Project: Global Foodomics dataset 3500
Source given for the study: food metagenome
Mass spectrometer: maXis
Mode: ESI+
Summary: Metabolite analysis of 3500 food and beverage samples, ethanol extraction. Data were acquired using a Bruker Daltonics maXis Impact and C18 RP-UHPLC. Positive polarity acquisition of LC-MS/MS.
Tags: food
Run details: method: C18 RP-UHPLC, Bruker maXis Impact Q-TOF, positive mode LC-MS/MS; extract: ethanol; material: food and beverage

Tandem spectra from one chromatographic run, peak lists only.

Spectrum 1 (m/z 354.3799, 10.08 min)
88.079,1
102.092,1
144.141,1
158.158,1
172.173,1
184.079,1
284.300,29
285.301,6
286.308,1
354.379,100

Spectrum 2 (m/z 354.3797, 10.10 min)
88.078,1
102.094,2
116.108,1
144.140,1
158.158,1
172.174,1
284.300,40
285.303,7
354.380,100

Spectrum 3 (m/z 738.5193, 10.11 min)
95.087,2
120.969,3
121.104,4
135.119,3
149.135,2
163.153,2
184.078,5
260.241,6
261.227,3
263.240,4
304.272,4
306.285,22
307.290,3
308.300,13
309.305,2
313.280,5
335.262,3
337.280,7
339.294,3
426.241,4
433.241,34
434.244,6
560.514,2
597.498,100
598.501,46
599.503,9
601.532,8
738.526,8

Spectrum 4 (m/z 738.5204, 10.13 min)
95.088,2
109.105,2
121.103,2
135.118,3
184.077,3
261.226,3
263.241,4
304.268,3
306.285,18
307.288,3
308.299,12
313.282,4
335.264,3
337.280,6
433.241,28
434.242,6
597.498,100
598.502,48
599.506,9
601.530,5
738.520,5

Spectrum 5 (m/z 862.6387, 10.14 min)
184.078,12
185.077,4
236.242,9
252.273,11
264.274,100
265.277,22
282.284,25
283.027,12
283.289,4
306.289,4
337.278,4
490.506,4
502.509,17
503.512,4
504.515,4
520.519,84
521.521,31
522.527,5
601.529,9
824.407,4
842.412,5
844.635,12
845.631,9
859.539,6
859.608,6
860.104,5
860.432,5
860.610,4

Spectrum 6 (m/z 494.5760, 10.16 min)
242.290,2
270.323,2
492.552,3
494.575,100

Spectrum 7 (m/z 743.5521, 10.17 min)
184.077,50
185.083,2
263.242,3
306.284,82
307.288,14
308.300,100
309.304,21
313.279,11
314.281,2
337.281,26
338.281,6
339.296,15
340.298,3
433.242,3
434.243,5
435.244,2
573.496,3
575.516,4
598.501,4
599.505,12
600.518,4
601.528,26
602.535,9
603.537,5
740.524,2
741.455,2

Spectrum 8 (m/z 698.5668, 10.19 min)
95.089,4
107.088,3
121.104,2
184.077,40
245.232,3
250.257,5
256.270,5
262.258,100
263.261,25
264.255,3
280.267,17
281.274,4
306.284,23
307.285,5
337.235,2
337.281,18
338.284,4
364.267,3
500.497,6
501.492,3
502.507,4
518.501,24
519.506,10
599.508,14
600.519,6
601.532,3
680.555,10
681.555,6

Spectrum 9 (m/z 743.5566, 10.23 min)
184.077,32
262.260,2
306.284,73
307.286,14
308.300,100
309.304,21
313.280,11
337.280,23
338.284,5
339.295,11
340.300,3
433.234,3
434.240,2
435.248,3
575.512,3
599.506,3
601.529,16
602.533,6

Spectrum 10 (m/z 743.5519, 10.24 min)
184.077,27
263.243,2
306.284,71
307.288,14
308.300,100
309.304,19
310.301,2
313.279,10
337.280,23
338.284,3
339.297,11
340.298,2
434.241,4
435.246,2
599.506,2
601.529,12
602.532,5
740.469,2

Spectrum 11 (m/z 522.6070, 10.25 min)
381.335,5
522.606,100

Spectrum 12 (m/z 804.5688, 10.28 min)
115.080,2
117.094,3
146.984,11
175.136,3
184.076,100
185.080,6
389.262,2
447.299,4
505.345,3
563.374,2
599.517,4
621.495,24
622.498,11
623.495,2
659.606,3
660.613,3
745.490,15
746.494,7
747.493,4
804.564,25

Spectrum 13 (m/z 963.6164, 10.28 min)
184.075,1
278.256,1
306.285,1
337.281,2
338.281,4
339.285,1
618.532,2
619.589,1
683.370,5
684.385,2
685.386,1
801.586,1
906.775,1
960.660,1
961.647,1
963.619,100

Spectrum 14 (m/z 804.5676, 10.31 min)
117.092,3
125.004,3
146.985,14
157.121,2
175.136,4
184.076,100
185.079,6
186.125,2
233.178,3
313.206,2
313.280,2
331.215,3
389.260,6
447.297,5
505.349,3
599.513,4
621.433,6
621.495,19
622.500,8
623.507,3
659.610,2
660.607,3
679.478,4
737.513,3
745.490,20
746.491,9
747.494,2
804.563,25

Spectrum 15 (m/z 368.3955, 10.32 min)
74.062,2
88.077,3
144.143,11
172.170,2
203.058,2
256.268,14
257.270,4
366.118,2
368.396,100

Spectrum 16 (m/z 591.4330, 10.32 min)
127.116,3
137.135,3
184.083,3
271.196,5
293.212,17
295.230,4
299.229,4
310.312,5
321.245,13
323.262,4
365.109,4
419.287,5
447.312,5
448.322,3
477.377,5
503.378,13
504.382,9
588.565,5
589.417,7
591.435,100

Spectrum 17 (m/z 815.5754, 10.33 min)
117.094,2
125.002,2
157.104,3
157.125,2
184.076,81
185.079,4
186.084,2
186.126,5
215.150,3
233.175,2
306.285,2
337.105,4
389.252,4
447.301,4
505.340,3
563.388,3
621.418,2
679.471,3
737.507,3
795.560,2
812.601,2
813.511,3
815.572,100

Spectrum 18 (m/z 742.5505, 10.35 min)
184.077,18
306.223,2
306.284,70
307.288,16
308.300,100
309.304,23
310.309,4
313.279,8
337.280,16
338.281,3
339.296,9
433.239,18
434.243,14
435.245,4
601.529,8
602.535,2
739.521,4
740.519,2

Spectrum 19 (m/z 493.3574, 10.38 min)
155.146,8
183.180,7
242.286,6
271.193,13
293.180,7
299.227,19
321.210,6
327.252,8
355.289,5
383.319,18
384.329,10
491.303,7
493.356,100

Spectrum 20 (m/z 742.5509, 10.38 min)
184.076,13
306.284,67
307.287,15
308.300,100
309.304,25
310.309,2
313.282,9
337.279,12
338.283,3
339.294,6
433.240,15
434.243,12
435.248,2
601.528,6
602.536,3
739.519,6

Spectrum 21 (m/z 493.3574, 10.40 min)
109.104,6
127.114,14
183.175,6
243.160,7
265.146,9
270.317,7
271.196,24
272.199,7
299.218,6
327.224,8
327.250,13
349.242,8
383.322,32
384.328,8
405.304,13
490.554,5
491.307,12
491.546,7
493.358,100

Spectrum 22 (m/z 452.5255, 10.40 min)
140.147,2
187.038,6
190.163,11
452.527,100

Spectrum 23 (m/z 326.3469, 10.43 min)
115.965,6
189.053,4
228.901,7
229.893,4
233.902,11
238.883,7
251.913,6
256.266,10
256.895,6
261.899,11
270.281,8
308.336,5
326.346,100

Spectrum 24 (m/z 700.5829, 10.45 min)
184.077,13
236.241,2
252.272,9
264.272,100
265.275,21
266.283,2
282.283,13
283.288,3
306.282,6
337.277,2
490.504,2
502.508,5
503.510,3
504.519,3
520.516,18
521.521,7
682.573,10
683.576,3

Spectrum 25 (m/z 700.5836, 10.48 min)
184.077,12
236.241,4
252.273,13
264.273,100
265.275,19
266.282,2
282.284,13
283.284,3
306.283,6
490.509,2
502.508,6
504.521,2
520.517,14
521.522,6
599.514,2
682.570,6
683.574,4

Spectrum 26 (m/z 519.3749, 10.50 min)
264.268,17
409.331,26
410.349,20
517.384,36
519.374,100

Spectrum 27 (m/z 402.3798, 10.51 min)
105.071,3
107.090,2
119.089,3
132.083,14
133.073,3
133.090,3
150.094,76
151.096,9
402.379,100

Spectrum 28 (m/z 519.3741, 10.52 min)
184.074,5
215.133,11
237.113,5
382.307,5
409.340,25
410.339,7
431.328,7
517.387,8
519.372,100

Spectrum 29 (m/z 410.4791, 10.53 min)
126.039,12
128.033,2
186.225,3
410.478,100

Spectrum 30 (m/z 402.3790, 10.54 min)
105.072,4
132.083,15
133.084,6
150.094,100
151.095,9
402.378,98
